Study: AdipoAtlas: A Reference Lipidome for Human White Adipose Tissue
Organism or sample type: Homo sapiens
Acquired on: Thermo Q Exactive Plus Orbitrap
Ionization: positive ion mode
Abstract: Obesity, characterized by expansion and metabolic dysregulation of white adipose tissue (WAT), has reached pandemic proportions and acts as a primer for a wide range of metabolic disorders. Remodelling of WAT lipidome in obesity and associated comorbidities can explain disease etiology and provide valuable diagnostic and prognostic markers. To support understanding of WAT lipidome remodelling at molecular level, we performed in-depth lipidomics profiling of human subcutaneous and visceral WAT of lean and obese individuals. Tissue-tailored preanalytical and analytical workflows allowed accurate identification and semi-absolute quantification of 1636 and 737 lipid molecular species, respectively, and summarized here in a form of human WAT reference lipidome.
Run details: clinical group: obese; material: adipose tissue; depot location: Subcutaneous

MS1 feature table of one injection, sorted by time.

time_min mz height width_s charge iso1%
41.40 146.980 1.0e7 7 - -
41.41 100.076 4.8e6 7 - -
41.41 214.095 2.7e6 16 - -
41.41 212.074 2.5e6 25 - -
41.44 164.013 3.3e6 77 - -
41.44 159.011 2.8e6 56 - -
41.44 177.055 2.2e6 3 - -
41.45 100.076 4.6e6 3 - -
41.45 149.023 3.2e6 10 - -
41.47 105.954 2.2e6 5 - -
41.50 103.956 5.1e6 12 - -
41.50 226.952 4.3e6 20 - -
41.51 141.001 8.8e6 7 - -
41.51 105.954 2.3e6 7 - -
41.51 177.055 2.0e6 7 - -
41.57 214.084 2.5e6 18 - -
41.59 212.074 2.4e6 16 - -
41.60 159.031 2.0e6 31 - -
41.62 149.023 3.2e6 6 - -
41.62 177.055 2.0e6 6 - -
41.63 144.982 2.1e7 11 - -
41.64 158.027 2.8e7 8 - -
41.65 226.952 4.1e6 11 - -
41.70 100.076 4.7e6 19 - -
41.70 214.084 2.4e6 9 - -
41.71 149.023 3.1e6 3 - -
41.72 144.982 2.1e7 2 - -
41.72 214.095 2.5e6 16 - -
41.73 103.956 4.7e6 5 - -
41.73 406.329 3.3e6 1169 - -
41.73 177.055 2.0e6 3 - -
41.76 159.011 2.8e6 14 - -
41.76 144.982 2.2e7 8 - -
41.77 105.954 2.5e6 6 - -
41.78 149.023 3.4e6 8 - -
41.80 158.027 2.8e7 3 1 7
41.82 103.132 8.5e6 18 - -
41.82 214.084 2.6e6 18 - -
41.83 144.982 2.1e7 7 - -
41.83 146.980 9.9e6 9 1 5
41.84 158.027 2.9e7 6 - -
41.84 141.001 9.1e6 7 - -
41.85 212.074 2.5e6 9 - -
41.88 214.095 2.4e6 6 - -
41.88 214.085 2.3e6 7 - -
41.88 177.055 2.2e6 5 - -
41.89 103.956 5.4e6 11 - -
41.89 105.954 2.6e6 8 - -
41.95 158.027 2.8e7 6 - -
41.95 144.982 2.0e7 4 - -
41.95 141.000 8.6e6 3 - -
41.95 177.055 2.1e6 5 - -
41.95 100.076 4.6e6 4 - -
41.95 149.023 3.5e6 9 - -
41.96 226.952 4.4e6 30 - -
41.99 103.956 5.7e6 4 - -
42.00 144.982 2.2e7 3 - -
42.00 105.954 2.7e6 3 - -
42.01 214.085 2.2e6 7 - -
42.02 214.095 2.5e6 19 - -
42.02 158.027 2.8e7 6 1 0
42.02 214.084 2.2e6 6 - -
42.02 177.055 2.2e6 9 - -
42.04 149.024 3.2e6 5 - -
42.08 100.076 4.7e6 6 - -
42.08 214.084 2.5e6 8 - -
42.09 214.085 2.0e6 5 - -
42.12 144.982 2.2e7 8 - -
42.12 146.980 9.7e6 11 - -
42.13 103.132 8.6e6 4 - -
42.13 100.076 4.6e6 4 - -
42.14 158.027 2.9e7 5 - -
42.15 103.956 5.4e6 4 - -
42.16 103.132 8.5e6 4 - -
42.19 144.982 2.1e7 2 - -
42.19 146.980 9.8e6 9 - -
42.20 103.956 5.1e6 4 - -
42.20 214.095 2.7e6 14 - -
42.20 105.954 2.5e6 4 - -
42.21 149.023 3.4e6 11 - -
42.22 100.076 4.6e6 8 - -
42.22 177.055 2.2e6 19 - -
42.24 103.956 5.1e6 4 - -
42.24 214.084 2.8e6 7 - -
42.27 158.027 3.0e7 8 - -
42.27 141.001 8.5e6 7 - -
42.27 212.074 2.4e6 38 - -
42.29 103.956 5.1e6 2 - -
42.33 144.982 2.1e7 3 - -
42.34 103.956 5.5e6 4 - -
42.34 100.076 4.4e6 5 - -
42.37 149.023 3.5e6 4 - -
42.38 214.084 2.7e6 11 - -
42.40 100.076 4.6e6 4 - -
42.42 102.128 1.1e8 2 1 8
42.43 103.956 5.4e6 4 - -
42.45 158.027 2.9e7 9 - -
42.45 103.132 8.5e6 4 - -
42.45 214.095 2.7e6 15 - -
42.46 100.076 4.8e6 6 - -
